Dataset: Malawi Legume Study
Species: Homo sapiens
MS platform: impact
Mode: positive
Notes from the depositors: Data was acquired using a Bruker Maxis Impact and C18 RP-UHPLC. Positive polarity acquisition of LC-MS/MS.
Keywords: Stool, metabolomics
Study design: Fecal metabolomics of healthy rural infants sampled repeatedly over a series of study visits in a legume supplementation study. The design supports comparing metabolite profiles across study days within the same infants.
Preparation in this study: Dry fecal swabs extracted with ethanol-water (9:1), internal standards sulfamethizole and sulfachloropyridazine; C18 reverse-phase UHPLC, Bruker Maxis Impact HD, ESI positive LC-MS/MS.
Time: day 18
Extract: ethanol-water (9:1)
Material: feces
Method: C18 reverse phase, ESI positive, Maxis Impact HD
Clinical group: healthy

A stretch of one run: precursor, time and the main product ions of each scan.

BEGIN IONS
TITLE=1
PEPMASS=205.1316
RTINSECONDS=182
144.9955 66
163.0246 74
178.1161 222
180.9274 54
184.9516 115
187.0610 77
189.1271 43
205.1333 999
END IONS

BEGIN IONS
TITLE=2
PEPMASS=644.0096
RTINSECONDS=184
197.9458 35
259.0959 24
294.0651 27
300.0223 24
366.6603 25
422.9512 34
459.9856 21
480.9569 24
505.0110 24
540.0200 22
547.1592 28
562.0120 58
582.0096 45
602.0236 212
603.0112 33
604.0226 24
608.1453 21
610.3327 23
616.0926 26
639.9266 21
640.9320 38
641.0034 303
641.4062 26
641.5076 171
642.0205 38
642.3463 35
642.4874 21
644.0104 999
END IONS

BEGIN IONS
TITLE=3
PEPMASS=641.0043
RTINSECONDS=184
131.0520 82
181.2196 87
230.8970 68
287.1792 79
287.9464 113
301.0273 84
359.2530 74
412.8540 103
415.0941 103
419.1910 74
435.8830 76
435.9792 142
455.9859 100
481.1389 89
483.9902 84
518.0060 92
529.0754 76
540.0049 89
541.9562 82
547.6812 74
562.0199 74
582.0047 187
602.0251 999
603.0280 158
608.1696 92
617.5346 74
622.0351 158
640.9993 694
END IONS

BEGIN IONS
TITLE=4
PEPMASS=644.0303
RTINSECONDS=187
120.9860 66
139.0534 88
168.9750 66
264.9243 64
303.0479 68
311.9442 102
366.0365 80
403.1764 102
407.8406 66
432.0240 66
435.1803 71
470.3379 62
497.9974 102
499.4019 62
518.0041 106
519.0034 66
521.9853 75
541.9987 104
562.0139 88
582.0242 84
602.0181 831
603.0228 102
610.1867 68
622.0289 95
641.0041 999
641.1919 84
641.5064 548
642.2142 77
END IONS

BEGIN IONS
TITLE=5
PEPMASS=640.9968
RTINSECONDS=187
158.0631 90
183.8488 92
200.0110 85
213.0912 77
226.9748 85
271.8944 79
292.9827 130
310.9999 74
329.9507 85
331.0281 132
331.1345 82
371.8647 79
393.9761 108
422.7424 116
435.9928 103
455.9838 137
456.0798 79
517.9953 230
522.0057 82
540.8745 82
542.0111 79
562.0071 185
563.0190 87
582.0090 161
601.9720 172
602.0220 872
629.2059 85
641.0048 999
END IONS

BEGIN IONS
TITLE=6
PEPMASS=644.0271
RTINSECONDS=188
165.0237 110
186.0786 110
195.0603 103
226.1200 170
234.9644 115
249.9861 110
270.0050 197
287.9556 138
288.9341 107
327.9943 107
393.3884 107
393.9696 107
408.9109 134
455.9879 118
458.0015 126
479.2370 150
498.0071 158
521.9976 107
542.0176 110
562.0084 138
579.4351 118
583.0133 197
593.8342 130
602.0233 837
603.0263 209
641.0082 999
641.5079 217
642.0149 288
END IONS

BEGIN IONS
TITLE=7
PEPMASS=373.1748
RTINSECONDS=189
120.9775 128
161.0120 80
163.1151 90
170.9687 77
204.0645 216
217.0819 85
232.9170 87
243.9401 85
245.9437 110
247.9782 90
263.9612 85
269.9433 82
282.1086 92
293.9402 144
307.9998 77
309.0234 90
313.9402 82
328.7472 108
331.9493 92
339.0069 105
345.0625 80
348.0055 203
348.7362 105
349.0084 116
357.9961 108
369.0250 116
373.1720 999
END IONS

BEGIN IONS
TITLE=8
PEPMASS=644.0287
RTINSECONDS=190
129.1040 207
189.0992 243
212.9132 328
233.0191 221
243.9355 214
278.9860 250
317.1073 235
323.1238 243
339.0921 250
358.2780 193
378.9525 228
395.9734 228
455.9895 193
456.9881 228
479.9935 221
517.9594 271
538.0210 250
555.0788 193
562.9672 193
594.3700 221
602.0275 613
603.0239 193
619.9694 257
622.0170 228
639.9594 214
641.0046 999
641.5059 728
642.0068 799
END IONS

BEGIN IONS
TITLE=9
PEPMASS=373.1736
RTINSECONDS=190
149.0176 169
228.9078 174
243.9365 222
245.9315 265
246.8546 159
247.9272 613
270.2912 145
280.9950 193
286.3034 227
297.9911 169
307.9940 309
328.9541 140
329.0277 140
331.9553 174
332.2456 145
339.0052 622
344.4055 164
348.6847 198
349.0224 352
349.2310 174
360.0104 236
361.0333 179
367.0186 357
373.1747 999
END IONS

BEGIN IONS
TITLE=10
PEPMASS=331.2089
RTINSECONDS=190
108.9323 101
135.0757 61
136.0587 91
149.0601 240
154.8822 78
156.0739 54
212.1146 71
221.0847 78
229.0795 118
256.1473 105
263.2742 64
264.0633 67
267.1708 61
272.9251 61
274.0254 71
289.9615 54
305.1652 101
309.0981 118
314.1813 98
315.1201 101
315.1934 64
329.1229 74
329.1985 199
329.2281 61
331.2068 999
END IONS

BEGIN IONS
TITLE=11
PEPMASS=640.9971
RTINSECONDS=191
125.9955 107
182.9646 120
215.1327 130
247.9358 104
248.9800 110
274.9388 164
311.9581 127
329.0973 100
393.9717 97
435.9865 124
457.0030 100
457.9980 107
492.8276 94
493.5479 94
499.1398 110
517.9996 160
539.9761 104
551.8792 94
554.2124 97
579.5236 114
583.0323 137
594.8073 100
601.8873 104
602.0167 712
603.0171 130
617.9724 107
637.9703 97
641.0055 999
END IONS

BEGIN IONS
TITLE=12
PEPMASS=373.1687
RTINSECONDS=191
120.9787 418
137.0615 724
153.0821 347
156.0826 306
161.0455 387
194.0794 347
194.9266 296
203.9856 408
204.0659 428
212.9854 336
242.9716 530
244.9415 336
246.9212 612
271.9336 673
276.9828 326
285.9843 398
297.3384 316
309.0115 418
318.6985 418
338.9958 316
340.8035 316
348.0062 724
348.4158 296
353.0350 347
354.3545 306
355.1455 316
358.0136 418
373.1718 999
END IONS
